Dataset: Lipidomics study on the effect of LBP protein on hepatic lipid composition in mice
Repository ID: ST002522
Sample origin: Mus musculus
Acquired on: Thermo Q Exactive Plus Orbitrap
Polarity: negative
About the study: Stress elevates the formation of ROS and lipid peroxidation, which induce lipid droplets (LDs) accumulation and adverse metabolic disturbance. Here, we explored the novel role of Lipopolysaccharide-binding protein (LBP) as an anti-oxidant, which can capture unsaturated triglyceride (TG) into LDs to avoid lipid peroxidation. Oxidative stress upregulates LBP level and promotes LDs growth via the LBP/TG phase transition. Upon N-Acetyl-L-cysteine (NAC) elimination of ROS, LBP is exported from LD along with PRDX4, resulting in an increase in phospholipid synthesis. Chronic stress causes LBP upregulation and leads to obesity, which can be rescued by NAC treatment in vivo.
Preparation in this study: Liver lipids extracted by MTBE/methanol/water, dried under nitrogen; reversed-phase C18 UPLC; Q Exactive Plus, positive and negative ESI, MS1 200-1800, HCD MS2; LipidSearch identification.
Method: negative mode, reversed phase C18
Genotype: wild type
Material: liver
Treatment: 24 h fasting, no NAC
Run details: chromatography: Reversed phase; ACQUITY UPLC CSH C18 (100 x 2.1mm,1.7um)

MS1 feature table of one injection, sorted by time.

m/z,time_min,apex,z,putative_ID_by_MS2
337.238,1.46,1.5e6,1,
386.237,1.48,1.4e7,1,
562.315,1.48,6.6e6,1,LPC 18:3; C26H48NO7P [M+HCOO]-
410.237,1.48,4.0e6,1,
498.263,1.48,1.7e6,1,LPE 20:5; C25H42NO7P [M-H]-
680.318,1.48,1.3e6,1,C32H52NNaO11P-
507.273,1.50,5.5e6,1,
343.228,1.50,2.6e6,1,
1179.663,1.50,2.0e6,1,
474.263,1.50,1.2e6,-,LPE 18:3; C23H42NO7P [M-H]-
612.331,1.52,1.5e8,1,LPC 22:6; C30H50NO7P [M+HCOO]-
552.310,1.52,4.5e6,1,C29H47NO7P-
1155.664,1.52,1.9e6,1,
656.321,1.54,6.0e6,1,
1091.611,1.54,4.6e6,1,
295.228,1.54,2.2e6,1,C18H31O3-
512.299,1.54,1.8e6,1,LPC 14:0; C22H46NO7P [M+HCOO]-
301.222,1.54,1.5e6,-,
327.233,1.57,2.3e6,1,C22H31O2-
524.278,1.59,2.9e8,1,
588.331,1.59,9.5e7,1,LPC 20:4; C28H50NO7P [M+HCOO]-
1049.565,1.59,4.8e6,1,
1067.612,1.59,4.4e6,1,
592.266,1.59,1.3e6,-,
632.321,1.61,3.6e6,1,
1131.664,1.61,2.5e6,1,
528.309,1.61,2.3e6,1,C27H47NO7P-
624.204,1.61,2.2e6,1,
303.233,1.61,1.5e6,1,
538.315,1.63,9.0e6,1,
1043.612,1.63,6.0e6,1,
362.237,1.63,4.0e6,1,
1025.565,1.63,3.1e6,1,
1107.663,1.63,2.5e6,1,
319.228,1.63,1.2e6,-,C20H31O3-
500.278,1.65,1.4e8,1,
564.331,1.65,1.3e8,1,C26H50NO7P [M+HCOO]-
504.310,1.65,4.1e6,1,C25H47NO7P-
1019.612,1.65,3.4e6,1,
1083.664,1.65,1.8e6,1,
1001.566,1.65,1.7e6,1,
339.200,1.65,1.2e6,-,
600.204,1.65,1.2e6,1,
450.263,1.70,4.6e6,1,
615.351,1.72,1.2e6,-,
476.278,1.74,4.1e7,1,C23H44NO7P [M-H]-
483.273,1.74,7.8e6,1,LPG 16:0; C22H45O9P [M-H]-
388.253,1.74,5.8e6,1,
509.288,1.74,3.5e6,1,
526.315,1.74,2.0e6,1,
590.347,1.76,6.9e6,1,
293.212,1.85,2.3e6,1,
527.297,1.85,2.1e6,-,
502.295,1.87,3.1e6,1,
366.265,1.91,1.2e6,-,
608.319,1.96,2.1e6,1,C26H52NNaO11P-
540.267,1.96,1.2e6,-,
1035.665,1.98,2.6e7,1,
1530.994,1.98,2.3e6,1,
540.330,2.00,5.3e8,1,LPC 16:0; C24H50NO7P [M+HCOO]-
480.310,2.00,2.0e7,1,C23H47NO7P-
584.321,2.00,3.9e6,1,
528.309,2.00,2.5e6,1,
1061.680,2.02,4.0e6,1,
255.233,2.04,2.2e6,1,
947.612,2.07,1.2e7,1,
336.254,2.07,2.1e6,1,
452.278,2.09,2.7e8,1,
566.347,2.09,5.5e7,1,LPC 18:1; C26H52NO7P [M+HCOO]-
610.337,2.09,2.3e6,1,C28H53NO11P-
905.565,2.11,5.0e6,1,C42H87N2O14P2-
506.325,2.11,2.0e6,1,
452.315,2.13,1.8e6,-,
452.248,2.13,1.4e6,-,
973.628,2.15,4.5e6,1,
552.203,2.15,1.6e6,1,
520.266,2.15,1.2e6,1,
931.581,2.17,3.7e6,1,
342.265,2.17,1.3e6,1,
999.644,2.17,1.2e6,1,
478.294,2.20,1.3e8,1,C23H45NO7P-
599.321,2.20,7.2e6,1,LPI 18:0; C27H53O12P [M-H]-
957.596,2.22,1.5e6,1,
592.362,2.22,1.5e6,1,LPC 20:2; C28H54NO7P [M+HCOO]-
350.270,2.24,2.8e6,1,
319.228,2.24,1.2e6,1,C20H31O3-
546.282,2.29,1.2e6,1,C24H46NNaO9P-
295.228,2.31,4.0e6,-,C18H31O3-
511.304,2.31,2.5e6,1,LPG 18:0; C24H49O9P [M-H]-
554.346,2.33,6.0e6,1,
504.310,2.33,1.8e6,1,LPE 20:2; C25H48NO7P [M-H]-
436.283,2.35,7.1e6,1,C21H43NO6P-
453.195,2.40,1.5e6,1,
452.188,2.42,1.3e6,-,
466.294,2.44,8.2e6,1,LPE 17:0; C22H46NO7P [M-H]-
410.273,2.44,4.2e6,1,
301.217,2.44,2.9e6,1,
312.254,2.44,2.6e6,1,
462.299,2.44,2.3e6,1,C23H45NO6P-
271.228,2.44,1.8e6,1,
